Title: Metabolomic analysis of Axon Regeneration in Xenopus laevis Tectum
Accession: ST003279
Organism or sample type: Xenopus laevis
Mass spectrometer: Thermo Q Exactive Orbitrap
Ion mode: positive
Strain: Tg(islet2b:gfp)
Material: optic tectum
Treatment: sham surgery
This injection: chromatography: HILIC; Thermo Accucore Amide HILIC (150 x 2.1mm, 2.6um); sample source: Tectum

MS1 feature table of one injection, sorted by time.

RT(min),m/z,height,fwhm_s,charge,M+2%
5.05,112.1120,7.5e4,24,-,-
5.05,112.0505,3.1e4,29,-,-
5.07,169.1330,4.8e4,30,-,-
5.07,178.1447,4.5e4,5,-,-
5.07,98.9192,2.8e4,13,-,-
5.09,265.1108,2.7e5,12,-,-
5.09,86.0968,2.3e5,20,-,-
5.09,115.1229,2.2e5,24,-,-
5.09,289.1401,1.8e5,7,-,-
5.09,137.9479,1.5e5,8,-,-
5.09,112.8956,1.5e5,8,-,-
5.09,103.0867,1.2e5,21,-,-
5.09,286.3368,1.2e5,10,-,-
5.09,96.9219,1.1e5,19,-,-
5.09,333.3332,9.0e4,21,-,-
5.09,365.1558,8.4e4,5,-,-
5.09,277.1037,8.0e4,15,-,-
5.09,139.0861,5.8e4,10,-,-
5.09,139.9449,4.4e4,14,-,-
5.11,123.0142,1.0e5,7,-,-
5.11,204.9269,7.2e4,6,-,-
5.11,789.4400,6.1e4,7,-,-
5.11,114.8927,5.4e4,10,-,-
5.11,141.1130,5.3e4,30,-,-
5.11,96.0445,3.9e4,10,-,-
5.11,165.1114,3.3e4,7,-,-
5.11,206.0821,2.8e4,20,-,-
5.12,90.0552,5.3e4,23,-,-
5.12,248.8696,4.8e4,9,-,-
5.12,125.0707,4.4e4,29,-,-
5.12,264.1795,3.8e4,9,-,-
5.12,112.0950,3.1e4,4,-,-
5.14,122.9243,1.8e5,14,-,-
5.14,789.4219,4.9e4,15,-,-
5.14,136.1060,2.1e4,12,-,-
5.16,190.9113,1.0e5,16,-,-
5.16,258.1691,2.7e4,23,-,-
5.18,134.0808,3.8e5,13,-,-
5.18,69.0452,3.4e5,17,-,-
5.18,136.1117,3.1e5,29,-,-
5.18,238.1276,1.4e5,16,-,-
5.18,104.0708,1.3e5,17,-,-
5.18,240.1432,9.6e4,13,-,-
5.18,140.1066,7.5e4,23,-,-
5.18,150.0909,5.8e4,16,-,-
5.18,151.0610,5.4e4,17,-,-
5.18,322.2939,5.0e4,12,-,-
5.18,213.1519,4.6e4,23,-,-
5.18,127.0863,4.2e4,23,-,-
5.18,350.3251,3.3e4,23,-,-
5.18,211.1070,3.1e4,13,-,-
5.18,196.1254,3.1e4,14,-,-
5.18,126.0659,3.0e4,6,-,-
5.18,115.0946,2.4e4,7,-,-
5.19,208.1172,4.0e5,19,-,-
5.19,258.8984,1.0e5,14,-,-
5.19,123.0542,6.3e4,8,-,-
5.19,118.0650,5.2e4,23,-,-
5.19,168.0762,4.4e4,20,-,-
5.19,163.1224,4.2e4,22,-,-
5.19,146.0807,3.7e4,23,-,-
5.19,123.0915,2.8e4,8,-,-
5.19,152.1065,2.5e4,5,-,-
5.21,167.1537,3.9e5,4,-,-
5.21,90.9769,1.7e5,8,-,-
5.21,254.1588,4.9e4,13,-,-
5.21,176.1276,4.7e4,16,-,-
5.21,165.1116,3.1e4,21,-,-
5.21,200.1638,3.1e4,15,-,-
5.21,192.1740,2.9e4,8,-,-
5.21,170.1170,2.4e4,7,-,-
5.23,83.0690,6.2e4,15,-,-
5.23,140.1429,5.6e4,23,-,-
5.23,234.1773,5.5e4,20,-,-
5.23,128.1067,4.6e4,16,-,-
5.23,304.2471,4.1e4,13,-,-
5.23,164.9087,3.9e4,15,-,-
5.23,134.0728,3.0e4,8,-,-
5.23,421.3336,2.8e4,10,-,-
5.23,83.0670,2.3e4,8,-,-
5.24,232.8958,7.8e4,20,-,-
5.24,138.1248,4.9e4,10,-,-
5.24,270.3145,4.4e4,28,-,-
5.24,142.1222,4.0e4,27,-,-
5.24,131.0635,2.5e4,14,-,-
5.26,106.9506,3.7e5,5,-,-
5.26,104.1099,3.4e5,6,-,-
5.26,182.0854,2.5e5,5,-,-
5.26,145.9850,2.2e5,7,-,-
5.26,271.1296,1.8e5,15,-,-
5.26,223.1117,1.8e5,5,-,-
5.26,207.2060,1.8e5,8,-,-
5.26,147.9767,1.4e5,6,-,-
5.26,231.0985,1.4e5,7,-,-
5.26,332.3299,1.3e5,6,-,-
5.26,256.2989,1.3e5,6,-,-
5.26,196.1439,1.3e5,6,-,-
5.26,233.0778,1.2e5,8,-,-
5.26,318.2911,1.1e5,5,-,-
5.26,198.0593,9.0e4,12,-,-
5.26,120.9661,8.5e4,22,-,-
5.26,159.1123,6.1e4,34,-,-
5.26,98.0714,5.4e4,24,-,-
5.26,189.0518,5.0e4,23,-,-
5.26,568.3377,4.2e4,21,-,-
5.26,156.1128,4.1e4,20,-,-
5.26,302.1951,4.0e4,9,-,-
5.26,174.1118,3.7e4,12,-,-
5.26,340.9011,3.6e4,13,-,-
5.26,314.8984,2.4e4,8,-,-
5.28,104.1175,2.0e5,8,-,-
5.28,104.0963,1.7e5,13,-,-
5.28,152.1276,1.2e5,15,-,-
5.28,83.0680,5.4e4,18,-,-
5.28,143.1175,4.1e4,29,-,-
5.28,172.0963,3.3e4,10,-,-
5.28,238.2004,3.3e4,9,-,-
5.28,196.1174,2.2e4,7,-,-
5.30,96.0639,3.4e5,10,-,-
5.31,376.9406,1.2e5,16,-,-
5.31,444.9278,8.5e4,13,-,-
5.31,322.9691,8.3e4,20,-,-
5.31,252.1796,5.0e4,20,-,-
5.31,286.2365,3.9e4,17,-,-
5.31,458.9433,3.4e4,12,-,-
5.31,178.1584,3.2e4,10,-,-
5.33,390.9560,6.6e4,13,-,-
5.33,430.9121,4.9e4,14,-,-
5.33,188.1275,1.9e4,12,-,-
5.35,106.9507,4.1e5,12,-,-
5.35,150.0580,3.0e5,14,-,-
5.35,182.0807,2.2e5,7,-,-
5.35,188.9531,1.7e5,12,-,-
5.35,103.9556,1.7e5,5,-,-
5.35,104.0960,1.7e5,12,-,-
5.35,256.9401,1.4e5,24,-,-
5.35,144.1015,1.1e5,12,-,-
5.35,320.2882,4.3e4,20,-,-
5.35,188.1639,4.0e4,24,-,-
5.35,460.9015,3.5e4,18,-,-
5.35,152.1065,3.4e4,5,-,-
5.35,297.2390,3.3e4,13,-,-
5.35,208.0387,2.7e4,10,-,-
5.35,96.0446,2.3e4,5,-,-
5.37,174.9375,3.6e5,12,-,-
5.37,121.9743,2.8e5,13,-,-
5.37,176.1640,2.3e5,12,-,-
5.37,271.1297,1.7e5,14,-,-
5.37,147.9767,1.6e5,9,-,-
5.37,318.2911,1.1e5,12,-,-
5.37,732.5515,9.0e4,6,-,-
5.37,760.5827,8.5e4,6,-,-
5.37,329.3151,8.3e4,14,-,-
5.37,324.9273,8.2e4,24,-,-
5.37,123.9713,7.9e4,6,-,-
5.37,163.0004,6.6e4,7,-,-
5.37,187.0936,5.6e4,13,-,-
5.37,360.3610,5.4e4,13,-,-
5.37,305.1561,5.4e4,19,-,-
5.37,227.9541,4.8e4,15,-,-
5.37,145.9788,3.8e4,12,-,-
5.37,156.1015,3.1e4,12,-,-
5.37,526.2908,2.9e4,12,-,-
5.38,199.9900,3.6e5,12,-,-
5.38,106.0394,2.6e5,12,-,-
5.38,173.0293,1.9e5,9,-,-
5.38,223.1118,1.5e5,10,-,-
5.38,146.0684,1.4e5,7,-,-
5.38,214.0055,1.2e5,16,-,-
5.38,243.1826,5.6e4,7,-,-
5.38,293.2868,3.9e4,16,-,-
5.38,236.1484,3.7e4,24,-,-
5.38,189.9612,3.2e4,10,-,-
5.38,528.8890,2.5e4,6,-,-
5.40,83.0684,6.0e4,9,-,-
5.40,181.9877,4.6e4,10,-,-
5.40,87.7128,4.4e4,6,-,-
5.40,126.0660,4.1e4,13,-,-
5.40,157.1331,3.0e4,21,-,-
5.42,104.1360,1.4e5,4,-,-
5.42,216.1282,1.2e5,15,-,-
5.42,254.9819,7.0e4,17,-,-
5.42,378.8987,4.9e4,23,-,-
5.42,197.2088,4.6e4,16,-,-
5.42,164.1277,4.5e4,14,-,-
5.42,159.9671,3.9e4,12,-,-
5.42,203.1748,3.2e4,9,-,-
5.42,156.0417,3.0e4,8,-,-
5.44,271.1507,5.2e4,12,-,-
5.44,176.9357,4.5e4,10,-,-
5.44,229.1404,4.4e4,13,-,-
5.44,87.7136,4.2e4,8,-,-
5.44,74.0987,2.8e4,24,-,-
5.47,217.1041,4.3e5,14,-,-
5.47,313.1975,3.8e5,14,-,-
5.47,126.1024,3.4e5,13,-,-
5.47,294.9380,2.7e5,17,-,-
5.47,256.2990,2.6e5,13,1,-
5.47,298.3095,2.6e5,10,1,-
5.47,114.1277,2.5e5,38,-,-
5.47,304.2989,2.4e5,13,1,-
5.47,196.2055,2.4e5,14,-,-
5.47,308.9535,2.3e5,17,-,-
5.47,196.1439,2.3e5,10,-,-
5.47,332.3301,2.2e5,13,1,-
5.47,301.2840,1.7e5,12,-,-
5.47,216.9221,1.7e5,20,-,-
5.47,135.0026,1.7e5,15,-,-
5.47,278.0662,1.3e5,13,2,-
5.47,194.1171,1.3e5,9,-,-
5.47,261.1300,1.2e5,7,-,-
5.47,173.0780,1.2e5,14,-,-
5.47,362.9250,1.2e5,17,-,-
5.47,310.9118,1.1e5,18,-,-
5.47,176.0653,1.1e5,19,-,-
5.47,82.0268,8.7e4,14,-,-
5.47,150.9974,8.3e4,13,-,-
5.47,124.0755,8.2e4,6,-,-
5.47,176.0289,8.1e4,16,-,-
5.47,188.0888,7.6e4,14,-,-
5.47,243.0986,7.4e4,13,-,-
5.47,257.1351,7.1e4,13,-,-
5.47,392.9143,7.1e4,20,-,-
5.47,136.0965,7.0e4,6,-,-
5.47,318.0597,6.3e4,12,-,-
5.47,329.1713,6.0e4,13,-,-
5.47,109.0760,5.8e4,24,-,-
5.47,244.9229,5.8e4,8,-,-
5.47,230.9377,5.5e4,7,-,-
5.47,341.2651,5.3e4,9,-,-
5.47,331.2079,5.3e4,6,-,-
5.47,245.0989,5.1e4,10,-,-
5.47,162.1485,5.0e4,13,-,-
5.47,162.0498,4.9e4,7,-,-
5.47,176.1389,4.9e4,12,-,-
5.47,253.2114,4.4e4,13,-,-
5.47,512.9151,4.4e4,16,-,-
5.47,87.7150,4.1e4,8,-,-
5.47,782.5652,4.0e4,6,-,-
5.47,138.0546,3.8e4,13,-,-
5.47,207.9887,3.7e4,9,-,-
5.47,425.2858,3.4e4,12,-,-
5.47,641.3638,3.4e4,17,-,-
5.47,174.0134,3.3e4,12,-,-
5.47,301.1612,3.2e4,14,-,-
5.47,349.1821,3.1e4,8,-,-
5.47,110.0713,2.9e4,7,-,-
5.49,265.1109,2.1e5,14,-,-
5.49,213.1091,1.1e5,13,-,-
5.49,186.9949,1.1e5,6,-,-
5.49,250.0726,6.6e4,13,-,-
5.49,140.0679,5.9e4,8,-,-
5.49,194.0217,4.8e4,16,-,-
5.49,284.9092,4.3e4,8,-,-
5.49,123.0916,2.5e4,6,-,-
5.49,160.1327,1.9e4,6,-,-
5.52,80.9483,1.5e5,5,-,-
5.52,256.1591,1.2e5,14,-,-
5.52,165.0130,9.8e4,21,-,-
5.52,148.9350,9.1e4,8,-,-
5.52,218.9191,6.6e4,22,-,-
5.52,168.1128,6.3e4,3,-,-
5.52,366.9119,3.8e4,19,-,-
5.52,131.0636,3.5e4,5,-,-
5.52,87.7151,3.3e4,5,-,-
5.52,160.0341,3.3e4,10,-,-
5.52,338.9430,2.9e4,12,-,-
5.52,269.1350,2.7e4,5,-,-
5.52,276.1408,2.3e4,7,-,-
5.61,106.0863,4.3e5,4,-,-
5.61,106.1113,2.3e5,4,-,-
5.61,104.1100,2.1e5,4,-,-
5.61,104.1094,1.9e5,3,-,-
5.61,81.9882,1.8e5,4,-,-
5.61,106.1137,1.4e5,4,-,-
5.61,97.0762,1.4e5,4,-,-
5.61,91.1135,8.2e4,4,-,-
5.61,318.2911,6.2e4,6,-,-
5.61,76.0761,6.0e4,5,-,-
5.61,147.9767,5.2e4,5,-,-
5.61,80.9482,4.1e4,6,-,-
5.61,300.3250,4.0e4,5,-,-
5.61,95.0242,3.6e4,5,-,-
5.61,331.2078,3.6e4,5,-,-
5.61,345.2056,3.3e4,5,-,-
5.61,242.0002,1.5e4,6,-,-
5.63,87.0920,3.6e5,3,-,-
5.63,87.7112,4.3e4,8,-,-
5.70,118.0863,3.8e5,4,-,-
5.70,75.1003,3.7e5,4,-,-
5.70,97.0400,2.9e5,4,-,-
5.70,82.0530,1.8e5,4,-,-
5.70,88.0761,1.7e5,4,-,-
5.70,147.9767,6.6e4,16,-,-
5.70,80.9483,5.3e4,4,-,-
5.70,278.0663,5.3e4,4,-,-
5.70,409.1823,3.0e4,5,-,-
5.70,120.0556,2.6e4,3,-,-
5.70,130.1225,2.5e4,7,-,-
5.70,324.2269,2.0e4,7,-,-
5.70,299.1819,1.6e4,8,-,-
5.75,199.9901,3.0e5,5,-,-
5.77,173.0782,4.3e5,6,-,-
5.77,233.0782,4.3e5,3,-,-
5.77,378.8996,4.2e5,3,-,-
5.77,376.9413,4.2e5,3,-,-
5.77,318.2917,4.0e5,3,-,-
5.77,308.2425,4.0e5,4,-,-
5.77,196.1441,3.9e5,7,-,-
5.77,324.9279,3.9e5,3,-,-
5.77,122.9245,3.8e5,6,-,-
5.77,213.1093,3.7e5,6,-,-
5.77,114.1108,3.5e5,7,-,-
5.77,289.1405,3.3e5,6,-,-
5.77,261.1304,3.3e5,5,-,-
5.77,158.1538,3.3e5,3,-,-
5.77,91.1136,3.3e5,6,-,-
5.77,392.9151,3.1e5,3,-,-
5.77,121.9744,3.1e5,5,-,-
5.77,82.0531,3.1e5,6,-,-
5.77,196.0035,3.1e5,6,-,-
5.77,329.1718,3.1e5,6,-,-
5.77,133.0759,2.9e5,6,-,-
5.77,257.1354,2.8e5,7,-,-
5.77,331.2085,2.8e5,5,-,-
5.77,300.3254,2.6e5,7,-,-
5.77,69.0454,2.6e5,7,-,-
5.77,278.2318,2.5e5,13,-,-
5.77,130.0974,2.5e5,7,-,-
5.77,86.0969,2.4e5,5,-,-
5.77,188.0891,2.4e5,3,-,-
5.77,279.0930,2.3e5,3,-,-
5.77,244.9232,2.3e5,3,-,-
5.77,277.1042,2.3e5,6,-,-
5.77,278.0666,2.1e5,7,-,-
5.77,360.3615,2.1e5,7,-,-
5.77,194.1173,2.1e5,7,-,-
5.77,102.0553,2.0e5,6,-,-
5.77,305.1563,2.0e5,7,-,-
5.77,178.1224,2.0e5,7,-,-
5.77,138.0660,1.9e5,6,-,-
5.77,81.9883,1.9e5,4,-,-
5.77,230.9379,1.9e5,6,-,-
5.77,444.9286,1.8e5,3,-,-
5.77,85.0765,1.8e5,7,-,-
5.77,322.9695,1.8e5,6,-,-
5.77,103.1315,1.8e5,7,-,-
5.77,76.0763,1.8e5,7,-,-
5.77,301.2843,1.6e5,4,-,-
5.77,212.1489,1.6e5,3,-,-
5.77,329.3155,1.6e5,7,-,-
5.77,302.9371,1.5e5,5,-,-
5.77,345.2060,1.5e5,7,-,-
5.77,208.1177,1.4e5,3,-,-
5.77,425.2864,1.4e5,5,-,-
5.77,234.8935,1.4e5,6,-,-
5.77,124.0869,1.4e5,4,-,-
5.77,296.2425,1.3e5,4,-,-
5.77,270.3150,1.3e5,4,-,-
5.77,394.8733,1.3e5,7,-,-
5.77,365.1564,1.2e5,7,-,-
5.77,268.2111,1.2e5,8,-,-
5.77,597.3382,1.2e5,10,-,-
5.77,141.1383,1.2e5,13,-,-
5.77,129.1021,1.2e5,7,-,-
5.77,270.9771,1.1e5,7,-,-
5.77,240.1800,1.0e5,6,-,-
5.77,641.3646,9.6e4,6,-,-
5.77,157.0969,9.4e4,6,-,-
5.77,300.8832,9.3e4,6,-,-
5.77,256.1748,9.3e4,5,-,-
5.77,498.9001,9.2e4,7,-,-
5.77,96.0561,9.1e4,4,-,-
5.77,114.0663,9.0e4,6,-,-
5.77,318.0601,8.9e4,5,-,-
5.77,220.2057,7.8e4,3,-,-
5.77,453.2086,7.2e4,6,-,-
5.77,87.7075,6.1e4,8,-,-
5.77,685.3901,6.1e4,13,-,-
5.77,317.9123,6.0e4,6,-,-
5.84,158.9635,4.2e5,4,-,-
5.84,75.1002,4.2e5,4,-,-
5.84,240.9662,4.0e5,3,-,-
5.84,81.9882,3.9e5,3,-,-
5.84,179.1480,3.8e5,7,-,-
5.84,81.0451,3.8e5,4,-,-
5.84,87.0920,3.5e5,7,-,-
5.84,242.9245,3.3e5,3,-,-
5.84,122.0810,3.1e5,3,-,-
5.84,217.1039,3.0e5,4,-,-
5.84,146.0184,2.5e5,5,-,-
5.84,196.2053,2.5e5,4,-,-
5.84,115.1229,2.2e5,6,-,-
5.84,104.0786,2.2e5,13,-,-
5.84,130.1588,1.9e5,4,-,-
5.84,102.0915,1.7e5,4,-,-
5.84,173.0291,1.7e5,5,-,-
5.84,106.0394,1.7e5,5,-,-
5.84,182.0854,1.5e5,9,-,-
5.84,223.1118,1.4e5,8,-,-
